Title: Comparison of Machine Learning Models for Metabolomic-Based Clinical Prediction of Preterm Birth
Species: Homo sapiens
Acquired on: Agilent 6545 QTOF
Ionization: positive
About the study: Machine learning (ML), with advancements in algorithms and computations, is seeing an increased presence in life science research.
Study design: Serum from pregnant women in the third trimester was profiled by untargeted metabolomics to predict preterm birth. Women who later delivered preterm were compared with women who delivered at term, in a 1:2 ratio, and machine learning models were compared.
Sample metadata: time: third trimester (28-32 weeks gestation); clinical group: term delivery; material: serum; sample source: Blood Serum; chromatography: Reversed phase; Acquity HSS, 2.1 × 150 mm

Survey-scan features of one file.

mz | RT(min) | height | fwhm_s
124.049 | 3.44 | 8.3e2 | 3
117.102 | 3.45 | 2.4e3 | 3
241.154 | 3.45 | 1.4e3 | 3
151.039 | 3.45 | 1.4e3 | 3
267.133 | 3.45 | 4.0e3 | 4
200.127 | 3.45 | 2.1e3 | 3
221.169 | 3.45 | 1.3e3 | 4
339.189 | 3.46 | 6.8e2 | 3
203.053 | 3.46 | 3.2e3 | 5
548.378 | 3.46 | 1.3e3 | 9
406.193 | 3.46 | 1.1e3 | 3
122.026 | 3.46 | 7.8e2 | 4
216.593 | 3.46 | 7.6e2 | 12
249.060 | 3.47 | 2.7e3 | 4
302.146 | 3.47 | 2.5e3 | 3
160.075 | 3.47 | 1.9e3 | 3
115.053 | 3.47 | 1.9e3 | 4
379.182 | 3.47 | 1.1e3 | 4
289.048 | 3.47 | 1.0e3 | 3
420.209 | 3.47 | 9.1e2 | 7
335.090 | 3.47 | 8.3e2 | 5
243.045 | 3.47 | 7.2e2 | 5
409.186 | 3.48 | 4.2e3 | 2
143.072 | 3.48 | 3.9e3 | 4
130.065 | 3.48 | 3.5e3 | 4
117.057 | 3.48 | 2.7e3 | 3
142.065 | 3.48 | 2.4e3 | 3
91.054 | 3.48 | 1.8e3 | 4
531.277 | 3.48 | 1.1e3 | 7
270.096 | 3.48 | 9.8e2 | 5
195.063 | 3.48 | 9.6e2 | 5
617.313 | 3.48 | 2.9e3 | 11
635.324 | 3.48 | 1.2e3 | 4
304.161 | 3.48 | 1.0e3 | 3
462.219 | 3.48 | 9.1e2 | 11
633.308 | 3.48 | 8.1e2 | 5
492.229 | 3.48 | 8.0e2 | 3
494.245 | 3.48 | 7.3e2 | 4
520.261 | 3.48 | 7.2e2 | 12
827.450 | 3.49 | 7.2e2 | 5
515.282 | 3.49 | 4.0e3 | 3
301.125 | 3.49 | 2.9e3 | 4
238.106 | 3.49 | 2.1e3 | 4
401.214 | 3.49 | 9.2e2 | 4
350.206 | 3.49 | 8.0e2 | 17
576.312 | 3.50 | 9.0e2 | 5
464.235 | 3.50 | 2.8e3 | 4
200.090 | 3.50 | 9.3e2 | 4
208.102 | 3.50 | 7.6e2 | 2
114.091 | 3.51 | 1.3e3 | 6
299.113 | 3.51 | 1.1e3 | 4
489.265 | 3.51 | 7.5e2 | 4
172.052 | 3.51 | 4.4e3 | 3
197.128 | 3.51 | 1.8e3 | 7
321.149 | 3.51 | 1.3e3 | 7
174.049 | 3.52 | 1.1e3 | 3
498.267 | 3.52 | 1.1e3 | 7
262.105 | 3.52 | 9.6e2 | 4
209.136 | 3.52 | 7.2e2 | 3
269.098 | 3.53 | 2.2e3 | 5
237.159 | 3.53 | 3.3e3 | 3
240.122 | 3.53 | 3.1e3 | 4
168.064 | 3.53 | 1.4e3 | 4
199.156 | 3.54 | 1.2e3 | 4
259.114 | 3.54 | 1.1e3 | 5
258.107 | 3.54 | 7.4e2 | 4
303.095 | 3.54 | 6.8e2 | 3
602.312 | 3.54 | 2.1e3 | 3
102.091 | 3.54 | 1.6e3 | 3
233.062 | 3.54 | 1.4e3 | 4
189.123 | 3.54 | 1.2e3 | 4
115.075 | 3.54 | 1.1e3 | 4
177.050 | 3.54 | 8.1e2 | 5
144.174 | 3.55 | 3.0e3 | 5
173.107 | 3.55 | 8.9e2 | 3
153.091 | 3.55 | 8.2e2 | 4
179.067 | 3.55 | 8.0e2 | 25
111.080 | 3.55 | 6.7e2 | 4
251.136 | 3.55 | 9.3e2 | 5
659.446 | 3.55 | 9.3e2 | 5
418.226 | 3.56 | 5.4e3 | 11
167.067 | 3.56 | 2.4e3 | 4
388.183 | 3.56 | 1.3e3 | 4
224.591 | 3.56 | 1.2e3 | 6
337.172 | 3.56 | 3.3e3 | 5
271.114 | 3.56 | 2.5e3 | 8
556.308 | 3.56 | 1.8e3 | 7
575.302 | 3.56 | 9.7e2 | 6
97.991 | 3.56 | 7.3e2 | 5
291.131 | 3.57 | 1.7e3 | 5
171.062 | 3.57 | 1.2e3 | 4
316.128 | 3.57 | 8.0e2 | 7
448.240 | 3.57 | 4.0e3 | 6
153.052 | 3.57 | 3.6e3 | 4
105.525 | 3.57 | 3.1e3 | 4
305.096 | 3.57 | 2.2e3 | 2
327.077 | 3.57 | 1.6e3 | 3
150.043 | 3.57 | 1.4e3 | 2
210.043 | 3.57 | 9.8e2 | 4
226.015 | 3.57 | 7.5e2 | 4
